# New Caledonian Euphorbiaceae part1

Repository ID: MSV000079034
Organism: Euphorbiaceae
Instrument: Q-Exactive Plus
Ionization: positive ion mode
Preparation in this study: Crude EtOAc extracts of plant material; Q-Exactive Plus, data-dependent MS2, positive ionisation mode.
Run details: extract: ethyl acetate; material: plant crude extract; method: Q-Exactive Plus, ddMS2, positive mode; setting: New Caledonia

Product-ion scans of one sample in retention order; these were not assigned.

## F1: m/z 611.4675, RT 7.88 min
strong (>30%): 67.0549 81.0704 93.0703 95.0859 121.1014 283.2631
medium (5-30%): 69.0705 79.0548 105.0702 107.0858 109.1015 119.0856 131.0856 133.1013 135.1170 145.1012 147.1168 159.1167 161.1323 173.1325 259.2058 284.2669

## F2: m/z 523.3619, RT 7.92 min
strong (>30%): 349.2354 353.2303 523.3622
medium (5-30%): 63.9998 93.0701 197.1151 350.2392 354.2334
weak (<5%): 63.9961 81.0704 95.0859 197.0814

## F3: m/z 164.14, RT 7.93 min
strong (>30%): 113.9639 164.1433
medium (5-30%): 72.9377 90.9481 131.9742

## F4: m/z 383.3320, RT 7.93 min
strong (>30%): 81.0704 95.0859 107.0858 109.1014 121.1014 123.1170 135.1169 147.1168 149.1325 151.1119 159.1168 161.1323 163.1481 165.1274 177.1275 191.1793
medium (5-30%): 69.0705 83.0860 93.0703 119.0857 133.1012 137.1326

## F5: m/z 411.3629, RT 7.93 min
strong (>30%): 57.0706 69.0705 71.0862 81.0704 83.0860 93.0702 95.0859 105.0702 107.0858 109.1014 121.1014 133.1013 135.1169 145.1011 147.1168 157.1012 159.1169
medium (5-30%): 85.1017 97.1015 119.0857 161.1324 175.1122

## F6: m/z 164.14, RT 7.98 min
strong (>30%): 113.9640 164.1434
medium (5-30%): 72.9377 90.9482 131.9743
weak (<5%): 115.9433

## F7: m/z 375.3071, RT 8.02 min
strong (>30%): 69.0709 249.1651 250.1725 251.1803 375.3065
medium (5-30%): 55.0553 57.0709 81.0708 83.0865 95.0864 109.1020 157.1021 195.1178 197.1333 209.1337 211.1491 221.1337 223.1493 234.1417 235.1493
weak (<5%): 67.0554 107.0862

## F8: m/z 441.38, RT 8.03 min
strong (>30%): 69.0709 81.0709 93.0708 95.0866 107.0864 109.1021 119.0865 121.1021 123.1177 133.1020 135.1178 147.1178 149.1333 161.1335
medium (5-30%): 83.0865 105.0706 145.1021 159.1177 175.1494 187.1493 189.1645 203.1805

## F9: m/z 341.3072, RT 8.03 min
strong (>30%): 57.0710 71.0866 85.1022 95.0865
medium (5-30%): 55.0553 57.0346 67.0553 69.0710 81.0709 83.0865 89.0606 97.1021 109.1021 123.1178 341.3087
weak (<5%): 103.0762 111.1178 121.1025

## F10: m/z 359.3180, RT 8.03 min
strong (>30%): 57.0709 71.0865 81.0709 85.1022 95.0865
medium (5-30%): 55.0553 57.0347 67.0553 69.0709 83.0866 97.1021 109.1022 111.1178 123.1180

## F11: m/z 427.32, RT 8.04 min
strong (>30%): 69.0711 81.0711 95.0867 109.1023
medium (5-30%): 57.0711 67.0554 83.0867 93.0711 97.1022 105.0712 107.0868 110.1058 119.0869 121.1024 122.1057 123.1181 133.1024 135.1178 147.1181 149.1338 161.1340 191.1809

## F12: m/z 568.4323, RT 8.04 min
strong (>30%): 81.0711 93.0710 95.0867 105.0711 107.0868 119.0867 121.1023 131.0868 133.1023 143.0864 145.1023 157.1025 159.1181 171.1181 173.1338 183.1182
medium (5-30%): 95.0503 109.1023 147.1181 185.1339 197.1340 209.1342

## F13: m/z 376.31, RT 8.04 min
strong (>30%): 69.0711 249.1657 250.1723 251.1800
medium (5-30%): 55.0554 57.0711 70.0744 81.0711 83.0867 95.0866 157.1024 159.1180 195.1182 197.1340 209.1339 211.1497 223.1497 234.1419 235.1498 236.1542 252.1845 376.3109

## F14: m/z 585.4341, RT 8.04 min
strong (>30%): 81.0710 93.0709 95.0866 105.0709 107.0866 109.1021 119.0865 121.1021 131.0867 133.1021 143.0866 145.1021 147.1180 157.1024 159.1181 167.1077 171.1178
medium (5-30%): 69.0710 89.0607 135.1181 173.1336 197.1340

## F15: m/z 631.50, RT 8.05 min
strong (>30%): 631.4916
weak (<5%): 67.0551 69.0707 79.0550 81.0706 93.0706 95.0860 105.0705 107.0862 109.1019 119.0862 121.1018 131.0861 133.1020 135.1173 145.1016 159.1174

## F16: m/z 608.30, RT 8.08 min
strong (>30%): 547.2714 548.2745 608.2959
medium (5-30%): 460.2246 461.2322 462.2367 549.2769
weak (<5%): 63.9495 81.0695 95.0860 121.1015 433.2388 447.2166 459.2166 473.2361 505.2184 519.2401 575.2675

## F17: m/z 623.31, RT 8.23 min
strong (>30%): 562.2900 563.2929
medium (5-30%): 460.2223 461.2294 462.2363 474.2379 534.2557 561.2892 594.2774 623.3138
weak (<5%): 463.2411 488.2533 506.2221 535.2580 595.2786

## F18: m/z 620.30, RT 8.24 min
strong (>30%): 561.2856
medium (5-30%): 459.2169 460.2243 461.2328 533.2509 593.2727
weak (<5%): 473.2333 487.2530

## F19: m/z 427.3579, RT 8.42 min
strong (>30%): 57.0706 63.9012 69.0705 71.0861 81.0703 83.0860 93.0704 95.0858 97.1013 107.0856 109.1013 121.1012 123.1172 133.1011 135.1168 145.1012 147.1167 149.1323 159.1166 161.1323 173.1324 381.3537

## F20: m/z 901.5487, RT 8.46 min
strong (>30%): 545.2193 573.2141
medium (5-30%): 499.2133 501.2306 517.2244 527.2086 529.2242 546.2225 555.2024 574.2163 605.2391
weak (<5%): 69.0705 471.2203 486.2046 500.2131 514.2017 530.2283 535.2339 623.2473

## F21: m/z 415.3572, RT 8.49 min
strong (>30%): 57.0706 71.0860 81.0703 83.0860 93.0703 95.0858 97.1015 107.0857 109.1013 121.1011 123.1169 147.1168 151.0753 159.1169 175.1116 397.3463 415.3590
medium (5-30%): 69.0703 133.1011 135.1169 161.1324 191.1066

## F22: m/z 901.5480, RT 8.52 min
strong (>30%): 545.2193 573.2140
medium (5-30%): 499.2137 501.2309 517.2244 527.2086 529.2246 546.2225 555.2034 574.2167 605.2401
weak (<5%): 69.0706 486.2059 500.2145 502.2346 518.2327 528.2120 530.2289

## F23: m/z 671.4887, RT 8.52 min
strong (>30%): 611.4653 671.4868
medium (5-30%): 612.4684
weak (<5%): 81.0705 335.2205

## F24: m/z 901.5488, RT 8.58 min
strong (>30%): 545.2194 573.2141
medium (5-30%): 499.2133 501.2310 517.2248 527.2088 529.2243 546.2225 555.2047 574.2164 605.2396
weak (<5%): 69.0705 486.2061 500.2141 528.2138 530.2274 563.2307 623.2501

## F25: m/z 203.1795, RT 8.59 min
strong (>30%): 81.0705 95.0861 105.0703 109.1016 119.0859 133.1014 147.1170 161.0824 203.1798
medium (5-30%): 64.0389 67.0550 69.0707 93.0704 107.0860 120.0558 121.1014 123.1170 135.1172 160.1232 161.1325 162.0863 175.1484

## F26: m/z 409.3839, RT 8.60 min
strong (>30%): 81.0705 95.0861 107.0860 109.1016 121.1015 123.1172 135.1171 149.1327 163.1483 191.1797
medium (5-30%): 69.0706 83.0861 93.0704 97.1017 133.1015 137.1326 147.1170 161.1326 189.1640 203.1797 205.1953 217.1954

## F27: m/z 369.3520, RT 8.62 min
strong (>30%): 81.0704 95.0859 107.0858 109.1014 121.1014 123.1170 135.1168 149.1325 163.1481
medium (5-30%): 67.0548 69.0705 83.0860 93.0702 97.1016 111.1172 137.1326 161.1324 175.1478 177.1637 191.1793 205.1950 369.3517

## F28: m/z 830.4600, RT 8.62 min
strong (>30%): 460.2251 461.2308 492.2523 533.2552 534.2586 592.2676 593.2751 594.2793
medium (5-30%): 459.2166 462.2372 493.2552 505.2223 506.2255 519.2400 520.2442 521.2479 532.2429 535.2634 595.2836
weak (<5%): 93.0703 447.2120 531.2382

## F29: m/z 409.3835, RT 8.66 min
strong (>30%): 81.0704 95.0859 107.0858 109.1014 121.1013 123.1170 135.1168 149.1325 163.1480 189.1638 191.1793
medium (5-30%): 69.0705 83.0860 93.0704 119.0856 133.1012 137.1324 147.1167 161.1324 175.1481 203.1793 217.1951

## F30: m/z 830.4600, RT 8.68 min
strong (>30%): 460.2250 461.2294 492.2515 493.2543 519.2383 520.2440 533.2545 534.2571 592.2667 593.2740 594.2782
medium (5-30%): 63.9796 81.0704 447.2097 459.2172 462.2343 505.2214 506.2262 521.2496 531.2410 532.2423 548.2748
